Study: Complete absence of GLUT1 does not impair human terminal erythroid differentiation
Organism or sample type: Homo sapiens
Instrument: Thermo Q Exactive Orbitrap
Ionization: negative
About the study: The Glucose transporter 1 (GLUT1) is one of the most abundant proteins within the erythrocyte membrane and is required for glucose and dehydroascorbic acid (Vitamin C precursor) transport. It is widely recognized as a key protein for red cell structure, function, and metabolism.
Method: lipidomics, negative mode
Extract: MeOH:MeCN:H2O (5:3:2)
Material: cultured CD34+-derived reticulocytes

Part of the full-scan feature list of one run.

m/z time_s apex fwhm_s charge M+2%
211.133 24 1.1e5 5 - -
297.134 24 9.7e4 3 - -
194.045 24 4.9e4 4 - -
222.124 24 4.6e4 4 - -
193.065 24 3.9e4 8 - -
239.129 24 3.8e4 5 - -
264.158 24 1.6e5 3 - -
223.075 24 1.1e5 14 - -
265.181 24 6.0e4 3 - -
376.945 24 5.7e4 6 - -
134.046 24 4.8e4 66 - -
208.109 24 4.4e4 42 - -
171.005 24 3.6e4 7 - -
211.001 24 3.4e4 8 - -
174.066 24 3.2e4 20 - -
127.050 24 3.0e4 43 - -
324.179 25 1.3e5 3 - -
322.069 25 7.4e4 13 - -
141.010 25 7.3e4 6 - -
141.091 25 6.7e4 11 - -
340.153 25 5.8e4 2 - -
300.135 25 5.3e4 3 - -
317.976 25 6.2e4 45 - -
239.070 25 5.1e4 13 - -
217.109 25 4.7e4 47 - -
188.082 25 4.3e4 45 - -
194.093 25 4.3e4 48 - -
317.079 25 3.3e4 4 - -
211.094 26 8.8e4 3 - -
163.075 26 5.6e4 4 - -
152.034 26 5.3e4 3 - -
236.079 26 4.0e4 14 - -
229.109 26 3.2e4 44 - -
136.050 26 2.8e4 44 - -
189.039 26 2.7e4 6 - -
267.066 26 1.7e5 19 - -
136.039 26 1.3e5 4 - -
213.095 26 6.3e4 3 - -
141.011 26 5.9e4 5 - -
273.117 26 5.4e4 3 - -
221.060 26 5.1e4 18 - -
195.138 26 4.2e4 5 - -
506.991 26 2.0e4 3 - -
251.129 27 7.3e4 6 - -
150.055 27 2.1e4 32 - -
253.144 27 1.3e5 4 - -
155.070 27 3.3e4 11 - -
554.254 27 2.5e4 2 - -
169.086 28 8.5e4 7 - -
269.081 28 6.3e4 15 - -
316.979 28 3.9e4 44 - -
207.044 28 2.6e4 9 - -
562.906 28 2.3e4 9 - -
297.171 28 2.2e4 5 - -
139.050 28 2.2e4 33 - -
213.149 28 1.8e5 8 - -
243.100 28 1.2e5 3 - -
341.077 28 9.2e4 3 - -
237.112 28 5.2e4 5 - -
147.047 28 4.4e4 3 - -
259.074 28 2.0e5 4 - -
209.154 28 1.7e5 4 1 -
215.110 28 1.6e5 3 1 -
149.008 28 1.3e5 5 - -
279.077 28 9.6e4 3 - -
197.100 28 7.3e4 3 - -
177.128 28 6.2e4 4 - -
325.103 28 5.8e4 3 - -
149.096 28 5.7e4 4 - -
148.050 28 4.7e4 37 - -
135.044 28 3.6e4 66 - -
251.165 28 2.8e4 5 - -
281.074 28 2.6e4 2 - -
166.039 28 2.4e4 4 - -
329.115 28 1.8e4 5 - -
255.160 28 1.8e4 6 - -
263.151 28 1.7e4 2 - -
151.039 29 8.9e4 4 - -
275.132 29 4.3e4 3 - -
743.140 29 3.0e4 13 - -
182.921 29 2.9e4 11 - -
239.140 29 2.5e4 33 - -
170.081 29 2.5e4 60 - -
175.112 29 2.3e4 2 - -
219.125 29 2.3e4 33 - -
241.144 29 8.1e4 9 - -
168.002 29 5.9e4 10 - -
180.923 29 3.7e4 16 - -
265.050 29 3.0e4 19 - -
267.160 29 2.9e4 5 - -
174.001 29 2.6e4 8 - -
213.124 29 2.4e4 47 - -
241.011 29 1.9e4 4 - -
205.065 29 1.9e4 10 - -
283.029 30 1.2e5 30 - -
324.218 30 2.5e4 2 - -
149.060 30 2.1e4 12 - -
179.070 30 2.1e4 21 - -
968.195 30 1.9e4 3 - -
583.360 30 1.3e5 6 1 -
138.018 30 6.1e4 5 - -
593.122 30 2.7e4 35 - -
628.347 30 2.5e4 4 - -
219.102 30 2.5e4 4 - -
194.955 30 2.3e4 20 - -
137.034 30 1.8e4 30 - -
147.066 30 1.8e4 29 - -
201.149 30 1.6e4 8 - -
177.091 30 1.4e5 4 - -
325.166 30 4.1e4 9 - -
366.109 30 2.1e4 10 - -
164.071 30 1.5e4 12 - -
235.134 31 8.1e4 5 - -
281.176 31 6.1e4 4 - -
141.021 31 4.6e4 6 - -
242.051 31 3.4e4 12 - -
239.128 31 1.7e4 4 - -
142.050 31 1.6e4 12 - -
287.129 32 8.5e4 4 1 -
329.233 32 8.0e4 4 1 -
161.893 32 5.2e4 41 - -
267.124 33 1.4e5 4 1 -
367.105 33 8.4e4 11 - -
192.958 33 6.3e4 42 - -
201.904 33 3.5e4 41 - -
206.905 33 2.3e4 39 - -
343.130 33 1.9e4 4 - -
229.144 33 1.8e4 10 - -
223.109 33 1.8e4 13 - -
351.124 33 1.7e4 2 - -
182.009 33 1.7e4 26 - -
174.933 33 1.6e4 8 - -
258.984 33 1.4e4 4 - -
162.892 34 1.2e5 45 - -
159.893 34 8.5e4 42 - -
176.980 34 6.9e4 44 - -
215.165 34 5.0e4 7 - -
191.107 34 3.1e4 14 - -
178.977 34 3.0e4 41 - -
411.146 34 2.5e4 3 - -
237.111 34 1.4e4 3 - -
204.903 34 5.4e4 42 - -
150.001 34 1.7e4 7 - -
284.162 34 1.4e4 4 - -
279.160 34 1.3e5 4 1 -
164.894 34 5.0e4 41 - -
141.022 34 3.5e4 10 - -
153.091 34 3.4e4 8 - -
235.097 34 3.0e4 4 - -
339.992 34 1.3e4 3 - -
307.155 35 1.1e5 4 1 -
256.192 35 1.9e4 3 - -
160.892 35 8.4e4 42 - -
297.171 35 2.0e4 5 - -
293.176 35 1.9e5 5 1 -
155.107 35 4.6e4 24 - -
213.926 35 3.0e4 16 - -
141.011 35 2.0e4 6 - -
134.864 35 1.7e4 10 - -
221.191 36 4.0e4 4 - -
263.165 36 2.1e4 16 - -
237.071 36 1.5e4 7 - -
241.011 36 1.3e4 3 - -
172.105 36 1.2e4 4 - -
405.265 37 2.7e4 3 - -
287.151 37 1.5e4 6 - -
277.144 37 8.5e4 5 - -
311.186 37 8.5e4 4 1 -
156.894 37 7.0e4 43 - -
243.160 37 5.1e4 4 - -
253.097 37 3.2e4 4 - -
141.190 37 2.0e4 4 - -
237.472 37 1.6e4 4 - -
240.059 37 1.3e4 3 - -
265.181 37 2.0e5 5 1 -
291.160 37 1.7e5 4 1 -
271.109 37 6.4e4 3 - -
205.159 37 3.1e4 5 - -
248.174 37 2.3e4 4 - -
190.985 37 1.4e4 2 - -
209.154 38 1.1e5 7 1 -
187.133 38 4.1e4 7 - -
195.102 38 3.2e4 6 - -
391.174 38 6.0e4 4 - -
407.148 38 2.1e4 3 - -
132.922 38 1.5e4 4 - -
286.166 39 1.4e4 4 - -
223.133 39 1.2e5 6 - -
212.927 39 2.3e4 34 - -
140.841 40 1.7e4 3 - -
213.908 40 1.6e4 8 - -
193.065 40 1.5e4 3 - -
169.097 41 6.8e4 67 - -
182.081 41 3.7e4 64 - -
141.066 41 3.6e4 63 - -
126.055 41 3.1e4 57 - -
196.108 41 2.8e4 35 - -
231.135 41 2.2e4 30 - -
263.151 41 2.0e4 27 - -
260.140 41 1.9e4 20 - -
